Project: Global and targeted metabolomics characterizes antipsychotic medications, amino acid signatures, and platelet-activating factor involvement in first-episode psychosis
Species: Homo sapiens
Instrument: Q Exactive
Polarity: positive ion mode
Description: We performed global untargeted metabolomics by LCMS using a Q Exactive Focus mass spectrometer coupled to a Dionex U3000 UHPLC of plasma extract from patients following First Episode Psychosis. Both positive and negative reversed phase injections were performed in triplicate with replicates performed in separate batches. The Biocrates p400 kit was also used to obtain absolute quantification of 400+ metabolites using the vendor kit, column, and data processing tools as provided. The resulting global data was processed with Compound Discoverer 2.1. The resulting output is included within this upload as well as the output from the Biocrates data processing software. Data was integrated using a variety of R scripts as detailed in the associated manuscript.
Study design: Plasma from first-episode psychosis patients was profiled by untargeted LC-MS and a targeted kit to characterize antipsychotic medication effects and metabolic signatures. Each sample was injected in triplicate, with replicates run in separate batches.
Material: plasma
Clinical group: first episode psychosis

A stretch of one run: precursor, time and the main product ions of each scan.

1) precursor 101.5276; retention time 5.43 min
{"ms2": [[97.0076, 152], [88.8738, 28], [78.9971, 24], [58.0654, 27], [56.9651, 999]]}

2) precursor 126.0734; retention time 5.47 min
{"ms2": [[120.9807, 104], [102.9703, 230], [93.0367, 199], [84.9597, 735], [79.0210, 21], [75.0261, 26], [71.9519, 158], [56.9651, 999]]}

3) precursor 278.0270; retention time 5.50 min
{"ms2": [[273.0222, 24], [255.0116, 39], [250.0055, 338], [236.0716, 118], [231.9948, 334], [97.8717, 21], [73.9913, 33], [56.9651, 999], [55.9348, 53], [53.9703, 18], [51.0233, 21]]}

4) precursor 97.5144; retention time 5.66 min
{"ms2": [[90.9476, 72], [79.0872, 10], [75.0942, 11], [72.9372, 163], [56.9651, 999], [56.0497, 14], [55.9347, 226]]}

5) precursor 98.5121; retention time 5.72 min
{"ms2": [[90.9475, 92], [87.0573, 65], [72.9370, 112], [57.9349, 71], [56.9651, 999], [55.9348, 140]]}

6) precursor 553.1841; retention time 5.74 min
{"ms2": [[553.1866, 999], [431.0662, 41], [317.0957, 41], [120.8370, 41], [118.9716, 74], [99.8685, 42], [91.9263, 90], [91.9208, 91], [79.9342, 45], [62.9819, 179], [61.9742, 38]]}

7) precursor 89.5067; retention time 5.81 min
{"ms2": [[78.9639, 20], [74.9190, 20], [72.9373, 106], [57.9350, 23], [56.9651, 999], [55.9348, 138], [55.0030, 21]]}

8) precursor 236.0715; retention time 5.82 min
{"ms2": [[236.0729, 57], [231.9945, 214], [150.0521, 56], [109.8528, 54], [86.0802, 53], [61.0639, 46], [56.9651, 999], [55.9347, 268]]}

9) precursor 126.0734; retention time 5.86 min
{"ms2": [[126.0734, 26], [120.9807, 96], [102.9703, 193], [93.0366, 227], [84.9597, 706], [79.0212, 27], [75.0262, 35], [71.9519, 134], [56.9651, 999]]}

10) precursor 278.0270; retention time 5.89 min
{"ms2": [[273.0218, 29], [255.0102, 55], [250.0056, 328], [236.0714, 123], [231.9953, 405], [213.9854, 37], [208.9421, 28], [149.0233, 26], [108.9932, 26], [91.9243, 114], [73.9914, 43], [56.9651, 999], [55.9347, 29]]}

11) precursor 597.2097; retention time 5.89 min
{"ms2": [[597.2092, 999], [406.8557, 53], [298.9341, 68], [295.7485, 65], [169.8385, 59], [118.9714, 290], [103.9839, 56], [77.9689, 80], [62.9821, 243], [62.9358, 43], [61.9743, 47]]}

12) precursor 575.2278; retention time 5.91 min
{"ms2": [[575.2286, 999], [485.6516, 35], [399.7256, 32], [305.9637, 34], [305.0519, 38], [158.0693, 36], [122.8671, 34], [103.0390, 69], [91.9235, 38], [63.9139, 39], [62.9820, 150], [61.0456, 30]]}

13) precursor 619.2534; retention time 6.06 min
{"ms2": [[619.2527, 999], [615.8269, 72], [289.2525, 64], [235.2849, 58], [118.9712, 68], [103.0388, 74], [62.9820, 105]]}

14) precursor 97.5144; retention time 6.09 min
{"ms2": [[90.9477, 83], [72.9372, 170], [68.0770, 11], [56.9651, 999], [55.9347, 222]]}

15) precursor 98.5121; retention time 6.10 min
{"ms2": [[72.9372, 139], [56.9651, 999], [55.9347, 256]]}

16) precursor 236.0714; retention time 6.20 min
{"ms2": [[236.0717, 73], [231.9965, 112], [213.9224, 121], [146.8908, 53], [91.9264, 74], [73.9914, 57], [72.9372, 126], [56.9651, 999], [55.9347, 106]]}

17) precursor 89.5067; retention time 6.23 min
{"ms2": [[72.9372, 110], [70.0586, 16], [56.9651, 999], [55.9348, 172]]}

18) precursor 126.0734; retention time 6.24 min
{"ms2": [[126.0734, 19], [120.9808, 79], [102.9703, 212], [94.0363, 12], [93.0367, 393], [84.9597, 882], [79.0210, 36], [75.0261, 69], [71.9519, 141], [56.9651, 999]]}

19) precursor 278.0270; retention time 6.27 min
{"ms2": [[273.0231, 25], [255.0118, 92], [250.0057, 326], [236.0713, 107], [231.9951, 323], [126.8472, 20], [107.9917, 19], [91.9261, 19], [73.9915, 45], [68.9751, 17], [63.8972, 16], [56.9651, 999], [55.9346, 32]]}

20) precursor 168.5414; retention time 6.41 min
{"ms2": [[165.2138, 45], [105.0678, 32], [84.9597, 61], [74.9754, 34], [73.9914, 42], [58.9613, 32], [57.0702, 260], [56.9651, 999], [55.0545, 40], [53.0391, 34], [53.0025, 127], [50.0156, 40]]}

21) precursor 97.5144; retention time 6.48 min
{"ms2": [[90.9475, 57], [72.9372, 173], [66.9631, 11], [56.9651, 999], [55.9348, 184]]}

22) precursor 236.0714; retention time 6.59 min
{"ms2": [[231.9956, 278], [213.9233, 81], [79.0085, 47], [56.9651, 999], [55.9347, 269]]}

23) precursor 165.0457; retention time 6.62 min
{"ms2": [[93.0365, 101], [91.0572, 237], [81.0001, 51], [57.0701, 100], [56.9651, 999], [55.9347, 58], [53.0026, 38], [50.0157, 45]]}

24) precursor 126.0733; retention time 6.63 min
{"ms2": [[126.0734, 37], [120.9807, 86], [111.0477, 10], [102.9704, 200], [95.0160, 10], [94.0363, 14], [93.0368, 385], [91.9228, 15], [84.9597, 874], [81.0003, 13], [79.0211, 44], [75.0263, 67], [71.9519, 129], [62.9900, 12], [61.0108, 12], [56.9651, 999]]}

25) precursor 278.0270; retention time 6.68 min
{"ms2": [[273.0216, 29], [267.8244, 22], [255.0104, 105], [251.0094, 25], [250.0056, 359], [236.0710, 151], [231.9951, 353], [213.9846, 20], [192.8159, 21], [166.0171, 28], [91.9234, 24], [56.9651, 999], [55.9348, 39], [51.0233, 22]]}

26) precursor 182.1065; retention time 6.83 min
{"ms2": [[159.9694, 141], [149.9505, 29], [147.0325, 39], [141.9590, 37], [131.9742, 201], [118.0610, 29], [113.9636, 290], [109.9108, 30], [95.0489, 34], [90.9478, 236], [72.9372, 546], [57.0702, 270], [56.9651, 999], [56.9425, 293], [55.9347, 623], [55.0545, 38], [53.0392, 32], [53.0026, 40], [51.0233, 41]]}

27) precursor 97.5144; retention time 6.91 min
{"ms2": [[90.9476, 58], [72.9371, 130], [56.9651, 999], [55.9347, 170]]}

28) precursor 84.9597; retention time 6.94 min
{"ms2": [[84.9597, 188], [75.8768, 36], [71.9519, 143], [56.9651, 999]]}

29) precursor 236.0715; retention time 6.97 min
{"ms2": [[236.0725, 78], [231.9948, 234], [201.9215, 68], [196.1710, 65], [142.9239, 61], [103.0220, 59], [85.9771, 52], [73.9913, 74], [56.9651, 999], [55.9945, 51], [55.9347, 313]]}

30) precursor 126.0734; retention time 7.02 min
{"ms2": [[120.9808, 104], [102.9703, 232], [93.0367, 103], [84.9597, 702], [71.9520, 111], [56.9651, 999]]}

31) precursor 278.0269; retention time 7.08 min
{"ms2": [[273.0215, 80], [255.0118, 86], [250.0056, 506], [236.0724, 117], [232.9990, 40], [231.9950, 325], [208.9504, 20], [143.0958, 23], [128.9390, 20], [121.1122, 20], [73.9914, 54], [67.0243, 19], [56.9651, 999], [55.9348, 43], [52.9103, 23]]}

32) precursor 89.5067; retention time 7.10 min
{"ms2": [[72.9371, 274], [70.9895, 42], [56.9652, 999], [55.9347, 288], [51.0347, 32], [50.9469, 37]]}

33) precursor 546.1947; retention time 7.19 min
{"ms2": [[523.1803, 24], [518.1749, 13], [501.1637, 19], [500.1623, 97], [477.1502, 16], [464.1405, 44], [460.1417, 24], [459.1359, 138], [442.1299, 17], [441.1245, 110], [423.1119, 21], [213.9694, 41], [195.9584, 38], [190.9533, 72], [172.9428, 48], [149.0124, 12], [148.0047, 27], [146.9965, 24], [131.0020, 19], [129.9939, 11], [128.9860, 16], [74.9755, 15], [71.9520, 13], [56.9651, 999]]}

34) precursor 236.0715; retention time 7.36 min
{"ms2": [[231.9955, 204], [213.9237, 72], [196.1711, 52], [91.9231, 74], [73.9914, 92], [56.9651, 999], [55.9348, 103]]}

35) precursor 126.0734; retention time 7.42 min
{"ms2": [[120.9808, 127], [102.9703, 245], [93.0367, 65], [84.9597, 731], [71.9520, 161], [56.9651, 999]]}

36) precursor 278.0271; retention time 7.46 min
{"ms2": [[273.0223, 76], [255.0114, 47], [250.0053, 373], [237.0734, 25], [236.0717, 80], [231.9952, 384], [213.9840, 44], [206.0083, 23], [91.9250, 29], [73.9913, 37], [56.9651, 999], [55.9348, 31]]}

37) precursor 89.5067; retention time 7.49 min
{"ms2": [[79.6810, 34], [72.9372, 226], [57.4856, 34], [56.9651, 999], [55.9348, 363]]}

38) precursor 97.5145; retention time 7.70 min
{"ms2": [[91.9239, 15], [90.9478, 63], [72.9372, 122], [56.9651, 999], [56.0499, 13], [55.9348, 140]]}

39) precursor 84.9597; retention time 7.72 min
{"ms2": [[84.9596, 171], [71.9520, 161], [56.9651, 999], [53.0026, 48]]}

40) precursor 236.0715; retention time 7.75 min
{"ms2": [[236.0714, 85], [231.9952, 316], [210.0382, 49], [73.9913, 76], [61.0334, 38], [56.9651, 999], [55.9348, 92]]}
